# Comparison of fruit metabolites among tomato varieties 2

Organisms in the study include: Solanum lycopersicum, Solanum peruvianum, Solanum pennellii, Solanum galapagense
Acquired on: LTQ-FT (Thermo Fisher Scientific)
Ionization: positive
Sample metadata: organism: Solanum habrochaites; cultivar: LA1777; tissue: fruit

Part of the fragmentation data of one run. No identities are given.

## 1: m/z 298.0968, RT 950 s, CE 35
strong (>30%): 136.0501
medium (5-30%): 162.9858
weak (<5%): 253.1234 145.0652

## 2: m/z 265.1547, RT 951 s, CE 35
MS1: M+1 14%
strong (>30%): 248.1432 177.0813
medium (5-30%): 206.1543 114.1415 152.1362
weak (<5%): 223.1135 256.3024 137.1345

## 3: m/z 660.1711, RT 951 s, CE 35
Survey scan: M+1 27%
strong (>30%): 263.9997 585.1318 531.1006 393.0494
medium (5-30%): 468.0936 236.0286 642.0333 207.1401 513.0558 338.9266

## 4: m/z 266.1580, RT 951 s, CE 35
strong (>30%): 249.2193 178.1215
medium (5-30%): 177.1551 207.2229 115.1089 153.1073
weak (<5%): 248.2711 206.1373 90.0895 98.1066

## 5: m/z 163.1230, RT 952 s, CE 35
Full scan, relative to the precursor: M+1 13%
strong (>30%): 107.0374 145.0686
medium (5-30%): 101.0042 121.9832 135.0468 90.9763 121.0542
weak (<5%): 131.1685 154.0570 85.0222

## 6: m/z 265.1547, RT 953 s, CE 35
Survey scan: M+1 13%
strong (>30%): 248.1738 177.1213
medium (5-30%): 206.1286 114.0726 115.1530 152.1447
weak (<5%): 256.1609 223.1939 137.1350

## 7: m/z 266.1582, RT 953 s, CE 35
strong (>30%): 249.2105 178.0608
medium (5-30%): 177.1181 207.1639 114.1564 153.1358
weak (<5%): 248.2252 206.1631 152.1126 238.0233

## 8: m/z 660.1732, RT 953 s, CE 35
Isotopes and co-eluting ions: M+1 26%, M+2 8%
strong (>30%): 264.0411 585.1054 531.0598 392.9888
medium (5-30%): 468.1592 236.1435 339.0790 642.2410 513.1206 207.0129

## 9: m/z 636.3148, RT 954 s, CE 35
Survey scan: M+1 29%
strong (>30%): 474.2829
medium (5-30%): 222.1571 384.2449
weak (<5%): 619.3642 457.2407 415.3224 618.2344 236.2423

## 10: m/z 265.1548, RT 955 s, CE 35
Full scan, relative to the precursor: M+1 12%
strong (>30%): 248.2647 177.1116
medium (5-30%): 206.0820 114.1129 115.1514 89.0686 152.0159
weak (<5%): 256.1658 98.1218 247.0654

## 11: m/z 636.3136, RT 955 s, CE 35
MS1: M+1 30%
strong (>30%): 474.2892
medium (5-30%): 222.1092 384.1981
weak (<5%): 619.2211 457.2589 415.2766 236.2244 618.2654 253.2057

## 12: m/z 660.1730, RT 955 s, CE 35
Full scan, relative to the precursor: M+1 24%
strong (>30%): 264.0947 531.0616 585.1107 393.1070
medium (5-30%): 468.0542 338.9988 642.2676 236.1357 206.9646 297.1622

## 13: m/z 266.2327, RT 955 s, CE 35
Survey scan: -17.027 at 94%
strong (>30%): 249.1799 178.1504
medium (5-30%): 177.0867 207.1845 238.0552 115.0976 153.1582
weak (<5%): 248.0948 202.0622 257.3053

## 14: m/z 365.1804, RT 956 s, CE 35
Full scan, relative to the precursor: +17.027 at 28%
strong (>30%): 347.2643 348.3835 291.2115 203.0819 356.8427 185.0757 355.7733
medium (5-30%): 286.0466 320.8731 264.9793

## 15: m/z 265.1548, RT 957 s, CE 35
strong (>30%): 248.1688 177.0725
medium (5-30%): 206.1880 114.0846 256.2369 152.0454
weak (<5%): 98.1279 223.1012

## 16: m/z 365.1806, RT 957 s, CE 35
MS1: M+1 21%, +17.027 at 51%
strong (>30%): 348.3214 347.2510 185.1173 203.1394
medium (5-30%): 355.8930 252.1861 251.2555 223.0729 343.1348 333.7780

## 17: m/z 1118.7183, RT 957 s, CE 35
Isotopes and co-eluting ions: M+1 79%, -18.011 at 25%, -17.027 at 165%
strong (>30%): 865.7949 916.9980 956.1105 830.3877 1086.3119 944.2363
medium (5-30%): 1101.1882

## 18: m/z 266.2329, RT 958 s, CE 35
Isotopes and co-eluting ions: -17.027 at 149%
strong (>30%): 249.2296 178.0994
medium (5-30%): 237.9715 177.0857 207.1690 202.0098 248.0935 115.1013 257.0214 153.0153

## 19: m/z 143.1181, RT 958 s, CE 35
strong (>30%): 125.0175
weak (<5%): 120.0652 134.0861 107.1017 100.1146 99.0410 69.0942 83.0209

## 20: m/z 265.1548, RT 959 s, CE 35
strong (>30%): 248.1406 177.1398
medium (5-30%): 256.2846 206.1598 114.1386 152.0700
weak (<5%): 247.1980 98.1228

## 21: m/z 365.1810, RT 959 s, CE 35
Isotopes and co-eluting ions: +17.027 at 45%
strong (>30%): 348.3012 356.9441 203.0540 356.0520 347.3098 185.1479
medium (5-30%): 291.2586 319.1495 251.2784 320.1258

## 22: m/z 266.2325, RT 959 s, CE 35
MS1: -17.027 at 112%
strong (>30%): 249.1332 178.1350
medium (5-30%): 238.0155 177.0441 202.1017 207.1368 248.0371 115.1387 220.0776 257.1675

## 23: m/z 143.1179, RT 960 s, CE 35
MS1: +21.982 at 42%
strong (>30%): 125.0984 102.0119
weak (<5%): 134.0562 120.0629 99.0871 69.0830 83.0043 85.0918

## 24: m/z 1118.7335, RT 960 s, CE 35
strong (>30%): 794.0372 1086.5132 873.1436 826.2517
medium (5-30%): 979.4358

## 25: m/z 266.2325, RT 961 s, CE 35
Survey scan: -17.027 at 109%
strong (>30%): 249.2292 237.9254 178.0907 202.0855 248.0292
medium (5-30%): 207.2218 177.0898 257.0990 220.0966 206.2181

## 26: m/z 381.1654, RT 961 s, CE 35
strong (>30%): 312.9440 364.1539 311.9898 293.0363
medium (5-30%): 251.2368 250.1875 363.1175 249.2283
weak (<5%): 305.2339 288.2218

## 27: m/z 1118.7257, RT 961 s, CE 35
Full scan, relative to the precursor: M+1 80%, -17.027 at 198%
strong (>30%): 1045.6287 734.4174 1085.9667 794.3444 926.1497 1029.7900 890.3262 795.0408 511.2435 568.9315

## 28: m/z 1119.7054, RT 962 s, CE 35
strong (>30%): 1075.2324 1101.0721 1043.9823 957.3792 943.3832 693.8296 587.3556
medium (5-30%): 927.0508 825.4927

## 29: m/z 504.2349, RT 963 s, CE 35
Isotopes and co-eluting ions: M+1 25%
strong (>30%): 222.1048 487.2728
medium (5-30%): 165.1745 486.3332
weak (<5%): 460.2004 340.3728 488.3868 223.1506 443.2179 283.1409

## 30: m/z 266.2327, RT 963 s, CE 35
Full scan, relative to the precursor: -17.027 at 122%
strong (>30%): 238.0146 202.1152 249.2179 178.2083
medium (5-30%): 206.9062 248.0890 258.1088 177.1533 220.0623 257.0127

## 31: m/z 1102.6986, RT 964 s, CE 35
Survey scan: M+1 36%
strong (>30%): 666.3696 665.3275 1084.5563 1044.4027
medium (5-30%): 647.2882 648.2505 486.2344 608.3511 485.2549 892.3434

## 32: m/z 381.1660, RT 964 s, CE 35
strong (>30%): 312.9953 364.2269 293.0408 251.1703 311.9862
medium (5-30%): 363.1848 250.1654 249.1678
weak (<5%): 305.1986 232.2163

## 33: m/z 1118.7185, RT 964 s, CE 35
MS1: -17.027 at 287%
strong (>30%): 776.2465 920.0469 540.5146 1101.0538 794.2904 583.5639
medium (5-30%): 599.2026

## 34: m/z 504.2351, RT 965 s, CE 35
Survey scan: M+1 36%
strong (>30%): 222.1483 487.2507
medium (5-30%): 165.1513
weak (<5%): 486.2676 460.3832 340.1631 443.3099 472.3479 283.2489

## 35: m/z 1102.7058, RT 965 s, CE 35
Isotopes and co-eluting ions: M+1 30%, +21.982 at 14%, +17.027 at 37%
strong (>30%): 666.2069 665.1891 1084.5122 648.2254
medium (5-30%): 486.3001 647.2368 1044.6100 893.3667 485.3850 487.2546

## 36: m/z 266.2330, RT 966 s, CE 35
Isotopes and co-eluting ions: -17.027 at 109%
strong (>30%): 249.1628 237.9462 178.1102 201.9890
medium (5-30%): 256.9721 177.0045 167.0815 166.0933 239.0569 248.0577

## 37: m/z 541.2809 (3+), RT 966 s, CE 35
strong (>30%): 736.5255
medium (5-30%): 509.7352 491.2685 525.6684
weak (<5%): 737.3670 497.7128 679.8304 582.9697 680.4914 482.0461

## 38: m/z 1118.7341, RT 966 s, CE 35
strong (>30%): 794.1730 956.3594 613.2681 728.3997 1086.1362 1100.3624 746.9761

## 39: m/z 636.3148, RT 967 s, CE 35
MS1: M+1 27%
strong (>30%): 474.3007
medium (5-30%): 222.2106
weak (<5%): 384.2961 457.2247 619.3380

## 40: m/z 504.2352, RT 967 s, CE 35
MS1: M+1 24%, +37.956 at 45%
strong (>30%): 222.0971 487.2319
medium (5-30%): 165.0645 486.3852 460.3622
weak (<5%): 340.3278 472.2812 443.3778 283.0430 488.3526

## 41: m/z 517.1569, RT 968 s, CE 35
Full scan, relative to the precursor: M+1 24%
strong (>30%): 163.0380 324.7757
medium (5-30%): 498.2682 499.3158 484.2600 354.9517 235.1374 500.2215 453.0422
weak (<5%): 428.3354

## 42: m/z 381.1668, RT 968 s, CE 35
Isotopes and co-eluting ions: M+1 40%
strong (>30%): 312.9612 364.1501 293.0397 251.2787 311.9817
medium (5-30%): 250.1463 363.1636 249.1425
weak (<5%): 305.2158 163.1553

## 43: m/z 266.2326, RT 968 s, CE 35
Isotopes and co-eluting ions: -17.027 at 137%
strong (>30%): 249.2545 238.0553 202.0473 178.1250
medium (5-30%): 177.0765 256.9339 165.9593 115.1223 207.2127 248.1562

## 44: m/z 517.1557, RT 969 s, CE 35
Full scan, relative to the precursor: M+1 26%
strong (>30%): 163.0601 324.8599
medium (5-30%): 354.8244 498.3130 499.3146 235.1982
weak (<5%): 484.3581 500.3794 488.9250 428.3417

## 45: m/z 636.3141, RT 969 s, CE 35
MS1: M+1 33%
strong (>30%): 474.2562
medium (5-30%): 222.2020
weak (<5%): 457.3471

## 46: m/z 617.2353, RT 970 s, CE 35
strong (>30%): 425.2014
medium (5-30%): 408.0980 337.0750 355.1956 309.1096 599.1118 600.2126
weak (<5%): 571.1730 231.1437 443.2155

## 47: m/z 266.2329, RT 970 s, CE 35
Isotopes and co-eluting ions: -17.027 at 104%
strong (>30%): 249.1276 238.0298 202.0456 178.1253
medium (5-30%): 177.1339 248.1335 258.2415 166.0941 167.1451 207.1983

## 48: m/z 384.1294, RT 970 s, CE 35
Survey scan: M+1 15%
strong (>30%): 374.9961 316.0380 347.1613 339.3421 366.1886 367.2667 315.0138 338.0745 296.1093 253.2396

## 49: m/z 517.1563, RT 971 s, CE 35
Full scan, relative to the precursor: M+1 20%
strong (>30%): 163.1330 324.9582
medium (5-30%): 324.3413 354.9184 498.2731 499.2924
weak (<5%): 485.1942 484.2072 500.4973 505.2968

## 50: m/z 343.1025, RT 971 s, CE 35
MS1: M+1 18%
strong (>30%): 181.0198 163.0635
weak (<5%): 325.0446 145.1480

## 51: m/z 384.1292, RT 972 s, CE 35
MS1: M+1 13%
strong (>30%): 367.0274 315.9525 315.0198 338.9777 374.8257 366.1275 347.3715 253.0752 252.1525 375.9915

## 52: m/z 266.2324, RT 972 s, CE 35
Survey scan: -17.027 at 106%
strong (>30%): 238.0261 202.0410 258.2434 249.0687 248.1648
medium (5-30%): 166.1199 178.0745 239.0553 167.1350 176.9762

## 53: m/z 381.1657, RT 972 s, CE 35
strong (>30%): 312.9700 364.1156 293.1828 251.1645 312.0290
medium (5-30%): 363.1363 250.1437 249.2145
weak (<5%): 163.0555 305.2389

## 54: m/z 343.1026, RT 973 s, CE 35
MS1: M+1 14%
strong (>30%): 181.0284 163.0606
weak (<5%): 324.9494 145.1603

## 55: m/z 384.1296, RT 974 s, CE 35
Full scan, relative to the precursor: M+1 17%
strong (>30%): 366.1320 316.0398 367.3385
medium (5-30%): 352.6665 314.8836 347.1568 374.8224 339.2768 252.2388 375.8177

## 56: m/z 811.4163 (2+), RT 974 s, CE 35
strong (>30%): 736.7393 680.1844 737.4245
medium (5-30%): 1165.4839 788.3138 680.9868 666.2364 793.7447 1222.4594 722.8248

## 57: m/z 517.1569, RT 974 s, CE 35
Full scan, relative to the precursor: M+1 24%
strong (>30%): 163.1174 324.8761
medium (5-30%): 498.3791 499.2926 355.0998 501.4174 484.2263 500.2014
weak (<5%): 354.1297 470.9465

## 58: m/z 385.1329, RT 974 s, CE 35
strong (>30%): 328.3024 366.8533 376.3057 338.9672 296.7321 377.3283
medium (5-30%): 347.4033 205.1051 279.8806 295.1983

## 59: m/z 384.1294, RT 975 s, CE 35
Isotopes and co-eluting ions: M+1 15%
strong (>30%): 366.2435 367.2015 315.9868
medium (5-30%): 347.1978 375.8997 315.0521 249.8662 253.3007 251.1439 374.8670

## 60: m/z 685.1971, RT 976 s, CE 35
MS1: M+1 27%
strong (>30%): 667.1835 611.6274 261.2091 603.7931 604.7188 669.3738
medium (5-30%): 361.3007 550.0897 523.5327 639.1705

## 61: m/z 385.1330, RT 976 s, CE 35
strong (>30%): 339.0151 367.2905 375.9766 328.2728 294.8373 335.6569 352.8937 333.1407 310.2833 297.1305

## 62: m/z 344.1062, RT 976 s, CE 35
strong (>30%): 182.1105 326.1606 164.0665 181.1115 276.0356
medium (5-30%): 278.7623 312.2278 171.1942 278.1611 236.0936

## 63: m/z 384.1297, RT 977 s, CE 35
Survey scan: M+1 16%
strong (>30%): 375.0312 316.0348 366.1717 315.0601 367.1479
medium (5-30%): 296.1990 368.2656 348.0453 252.2557 339.9525

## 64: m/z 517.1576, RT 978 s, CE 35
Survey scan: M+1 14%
strong (>30%): 163.1986 324.8173 354.8857 499.1436
medium (5-30%): 440.3412 311.1597 498.1972 508.5121 507.5851 450.3555

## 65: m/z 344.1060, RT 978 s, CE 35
strong (>30%): 276.0756 182.1254 335.3756 181.2112 164.1791 163.1839
medium (5-30%): 326.2200 336.3548 284.7871 301.2104

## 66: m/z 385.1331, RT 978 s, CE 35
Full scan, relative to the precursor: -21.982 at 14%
strong (>30%): 367.0780 328.3529 295.0069 376.0779 339.0672 352.9829 377.2673 339.8552 325.2059 209.0574

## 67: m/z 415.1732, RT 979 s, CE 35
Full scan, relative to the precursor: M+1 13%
strong (>30%): 253.0250
medium (5-30%): 155.1315
weak (<5%): 406.7003 396.2090 369.2479

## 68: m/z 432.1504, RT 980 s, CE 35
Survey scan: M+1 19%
strong (>30%): 270.1000 252.0913
medium (5-30%): 234.1942 413.9689
weak (<5%): 396.0258 351.2449 216.1373 415.5004 399.0623 385.9379

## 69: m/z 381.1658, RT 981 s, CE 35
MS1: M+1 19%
strong (>30%): 312.9453 364.1488 293.1410 251.2211 311.9524
medium (5-30%): 363.1371 250.1476 249.2081 163.0663
weak (<5%): 305.2748

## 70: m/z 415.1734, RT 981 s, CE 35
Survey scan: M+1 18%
strong (>30%): 253.0558
medium (5-30%): 155.1136
weak (<5%): 137.2313

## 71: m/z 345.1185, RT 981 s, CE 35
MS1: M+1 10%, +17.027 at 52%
strong (>30%): 336.0473 327.1002
medium (5-30%): 336.7566 314.9603 249.0179 299.1979
weak (<5%): 324.0605 275.2038 329.1967 315.6797

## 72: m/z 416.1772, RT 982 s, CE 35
strong (>30%): 254.0788 253.0667
medium (5-30%): 285.1896 404.3178 342.4135 347.8975 365.2949 396.3105 398.2513 400.1891

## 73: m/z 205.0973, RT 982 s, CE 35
strong (>30%): 188.0971

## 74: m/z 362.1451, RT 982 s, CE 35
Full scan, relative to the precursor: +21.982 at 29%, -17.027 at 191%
strong (>30%): 183.0659 165.0541 249.0686 123.1288 309.1068
medium (5-30%): 291.0088 344.7674 180.0849 231.0878 273.0750

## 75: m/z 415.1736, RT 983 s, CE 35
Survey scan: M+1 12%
strong (>30%): 253.0298
medium (5-30%): 155.1966

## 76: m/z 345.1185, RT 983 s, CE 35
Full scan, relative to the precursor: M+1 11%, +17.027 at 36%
strong (>30%): 336.0115
medium (5-30%): 327.2860 336.8611 248.9263 330.0045
weak (<5%): 273.0912 315.3196 183.1004 295.1184 300.8176

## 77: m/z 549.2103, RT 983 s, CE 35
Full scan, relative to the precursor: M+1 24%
strong (>30%): 205.1012 188.1087

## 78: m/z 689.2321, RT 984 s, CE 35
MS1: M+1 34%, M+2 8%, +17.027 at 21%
strong (>30%): 671.2896 672.2654 618.2533
medium (5-30%): 680.3279 561.2830 670.6846 632.3736 578.3491 653.5414 614.3054

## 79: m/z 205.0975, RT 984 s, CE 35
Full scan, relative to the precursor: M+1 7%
strong (>30%): 188.1076

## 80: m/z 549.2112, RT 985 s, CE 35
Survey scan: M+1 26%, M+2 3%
strong (>30%): 205.0948 188.0802

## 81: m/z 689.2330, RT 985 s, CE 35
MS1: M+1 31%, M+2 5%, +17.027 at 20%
strong (>30%): 672.3481 671.2552
medium (5-30%): 618.3554 527.3846 578.2759 661.4440 632.2169 615.3969 628.3828 604.0584

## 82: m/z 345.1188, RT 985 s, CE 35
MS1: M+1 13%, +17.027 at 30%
strong (>30%): 335.9869 327.2041
medium (5-30%): 336.7702 309.0781 248.9125 327.8421 315.0357 285.1250 230.9374 165.0407

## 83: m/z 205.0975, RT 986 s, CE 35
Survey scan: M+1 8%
strong (>30%): 188.1283

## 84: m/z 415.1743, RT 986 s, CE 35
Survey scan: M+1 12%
strong (>30%): 253.1636 369.0546
medium (5-30%): 398.1260 397.0822 400.7711 399.3597 346.9611 254.2800 326.9733 180.1309

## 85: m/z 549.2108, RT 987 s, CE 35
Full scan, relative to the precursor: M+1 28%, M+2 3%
strong (>30%): 205.0754 188.0862

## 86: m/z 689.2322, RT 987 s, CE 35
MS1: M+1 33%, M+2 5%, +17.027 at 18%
strong (>30%): 672.4256 671.3814 618.3444
medium (5-30%): 604.4319 661.3212 670.4512 677.4536 632.1606 614.4201 590.2224

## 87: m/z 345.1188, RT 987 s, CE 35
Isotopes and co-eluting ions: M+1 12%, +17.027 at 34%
strong (>30%): 336.1263
medium (5-30%): 327.1060 336.8264 285.0838 309.0432 330.1053 291.0764
weak (<5%): 273.1671 165.0676 328.2507

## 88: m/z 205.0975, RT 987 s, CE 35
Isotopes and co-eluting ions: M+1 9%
strong (>30%): 188.1110

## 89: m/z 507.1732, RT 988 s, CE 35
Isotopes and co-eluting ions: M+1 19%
strong (>30%): 461.3279 387.0833 489.3402 498.4850 333.1993
medium (5-30%): 345.0743 485.0777 407.0133 495.9546 205.1587

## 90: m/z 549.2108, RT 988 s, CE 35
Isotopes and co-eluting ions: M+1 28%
strong (>30%): 205.0917 188.0639
weak (<5%): 530.9019 170.1255

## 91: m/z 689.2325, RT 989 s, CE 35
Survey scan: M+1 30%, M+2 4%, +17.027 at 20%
strong (>30%): 672.3328 671.2063 618.2661
medium (5-30%): 380.2076 527.3244 561.1632 590.3414 661.3170 525.3497 600.5854

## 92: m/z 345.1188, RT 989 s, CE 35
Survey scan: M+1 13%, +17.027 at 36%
strong (>30%): 336.2219
medium (5-30%): 327.2194 315.2079 323.7219 327.9789 308.7166
weak (<5%): 337.3691 249.1031 322.0196 214.0961

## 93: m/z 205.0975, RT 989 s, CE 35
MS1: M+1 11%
strong (>30%): 188.1183

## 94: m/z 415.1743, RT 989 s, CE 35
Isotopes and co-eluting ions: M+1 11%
strong (>30%): 253.0025
medium (5-30%): 155.1660 406.7005 397.2099 369.1815
weak (<5%): 396.3064 405.6652 404.1178 324.8794 350.4309

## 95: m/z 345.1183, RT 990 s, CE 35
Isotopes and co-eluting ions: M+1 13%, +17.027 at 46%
strong (>30%): 335.9641
medium (5-30%): 336.7840 327.1042 315.3586
weak (<5%): 313.3133 308.9395 328.0760 213.1275 183.0861 213.9845

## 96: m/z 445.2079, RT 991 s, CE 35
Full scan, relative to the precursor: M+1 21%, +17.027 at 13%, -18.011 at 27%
strong (>30%): 435.9456 427.1839 399.0188 283.0388 428.2426 385.1351 433.4928
medium (5-30%): 380.7470 396.2989 436.8065

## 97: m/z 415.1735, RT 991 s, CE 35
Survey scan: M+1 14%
strong (>30%): 253.0078
medium (5-30%): 396.2848 406.7005 369.0952 404.1354 155.0711 397.2347
weak (<5%): 309.9340 317.0894 379.3678

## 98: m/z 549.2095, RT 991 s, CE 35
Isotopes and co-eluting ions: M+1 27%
strong (>30%): 205.1458 188.1331
medium (5-30%): 531.0112 387.1512 536.6663
weak (<5%): 532.1124 483.5082 539.6232 417.1319 532.8600

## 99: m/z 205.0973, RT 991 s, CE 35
strong (>30%): 188.0811

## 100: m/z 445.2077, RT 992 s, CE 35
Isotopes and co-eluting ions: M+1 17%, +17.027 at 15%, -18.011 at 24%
strong (>30%): 436.1820 398.9891 264.9541 438.8917 391.0394
medium (5-30%): 437.0026 340.3672 427.1859 273.1922 363.6951

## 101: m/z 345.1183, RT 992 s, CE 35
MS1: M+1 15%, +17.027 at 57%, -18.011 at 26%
strong (>30%): 335.9757
medium (5-30%): 336.7557 327.1157 314.9543
weak (<5%): 328.0219 317.0492 213.9091 182.8512 308.9011 277.1282

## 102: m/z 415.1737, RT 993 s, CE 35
strong (>30%): 253.1255 406.9036 396.3005 346.9105
medium (5-30%): 383.6732 397.1725 404.0229 399.9229 406.2511 369.2233

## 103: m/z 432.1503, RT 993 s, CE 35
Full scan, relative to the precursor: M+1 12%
strong (>30%): 270.0837 252.1205 234.1149
medium (5-30%): 422.8025 413.9757 216.1635 396.0267
weak (<5%): 198.0214 350.7644 389.1669

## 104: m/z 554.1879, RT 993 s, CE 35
strong (>30%): 536.1613
medium (5-30%): 344.1039 518.1575 182.1194 362.1661 508.2972 490.1259 200.0761
weak (<5%): 449.0655 380.2276

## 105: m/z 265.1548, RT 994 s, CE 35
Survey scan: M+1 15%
strong (>30%): 248.1267 177.0825
medium (5-30%): 206.1316 152.1436 256.3199
weak (<5%): 247.0317 223.1068

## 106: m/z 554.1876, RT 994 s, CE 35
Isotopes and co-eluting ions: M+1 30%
strong (>30%): 536.1257
medium (5-30%): 518.2883 344.0750 182.1718 362.1603 508.2202 490.1152 200.1852
weak (<5%): 449.1738 380.2148

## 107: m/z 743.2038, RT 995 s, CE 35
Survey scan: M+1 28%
strong (>30%): 581.0234 399.0881 287.1015 693.9786 724.9326 449.0475 693.0611 383.2278
medium (5-30%): 733.8093 727.0618

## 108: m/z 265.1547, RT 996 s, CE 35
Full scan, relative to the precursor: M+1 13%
strong (>30%): 248.1378 177.0805
medium (5-30%): 206.2237 114.1109 152.0461
weak (<5%): 223.1881 256.2471

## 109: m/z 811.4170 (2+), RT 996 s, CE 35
strong (>30%): 736.7735 680.2520 737.5446
medium (5-30%): 788.5253 1165.5326 722.7635 680.9904 666.1938 794.0846 1222.4668

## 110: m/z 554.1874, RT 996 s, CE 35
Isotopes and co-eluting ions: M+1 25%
strong (>30%): 536.1595 518.1602
medium (5-30%): 344.2000 182.1284 362.0752 508.2063 200.1826 449.1526 490.2838
weak (<5%): 542.0023

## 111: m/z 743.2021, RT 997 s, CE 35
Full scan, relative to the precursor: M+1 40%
strong (>30%): 661.8911 652.7311 694.1150 646.2228 656.3414 399.1053 725.2171 581.3094 551.3062 490.0698

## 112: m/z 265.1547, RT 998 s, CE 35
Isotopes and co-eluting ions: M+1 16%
strong (>30%): 248.1478 177.0799
medium (5-30%): 206.1252 114.0765 152.0475
weak (<5%): 89.1211 98.0783 223.1267

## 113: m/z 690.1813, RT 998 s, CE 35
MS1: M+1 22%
strong (>30%): 423.0589 294.0380 498.0518
medium (5-30%): 615.2004 561.1082 231.1903 274.1094 327.1401 369.0884 435.0184

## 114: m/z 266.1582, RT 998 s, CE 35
strong (>30%): 249.1449 178.0905
medium (5-30%): 177.0801 207.1689 115.1340 114.0998
weak (<5%): 153.2012 248.1176 206.1722 152.0979

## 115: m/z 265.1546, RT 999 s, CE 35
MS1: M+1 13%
strong (>30%): 248.1340 177.0722
medium (5-30%): 206.1523 114.1454 152.1366
weak (<5%): 256.2853 98.1246 223.1267

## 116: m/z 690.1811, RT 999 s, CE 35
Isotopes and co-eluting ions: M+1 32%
strong (>30%): 423.0760 294.1450 498.0204 615.1912
medium (5-30%): 368.9955 561.1183 274.0962 231.1134 225.0632 672.1996

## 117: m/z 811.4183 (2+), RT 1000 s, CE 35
strong (>30%): 736.8278 680.4036
medium (5-30%): 737.5412 1165.5476 723.0130 788.2775 666.2187 1222.5668 788.9998 1164.5308

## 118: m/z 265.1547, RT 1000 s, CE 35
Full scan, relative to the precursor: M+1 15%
strong (>30%): 248.1377 177.0688
medium (5-30%): 206.1356 114.1471 152.1443 115.1187
weak (<5%): 223.2149
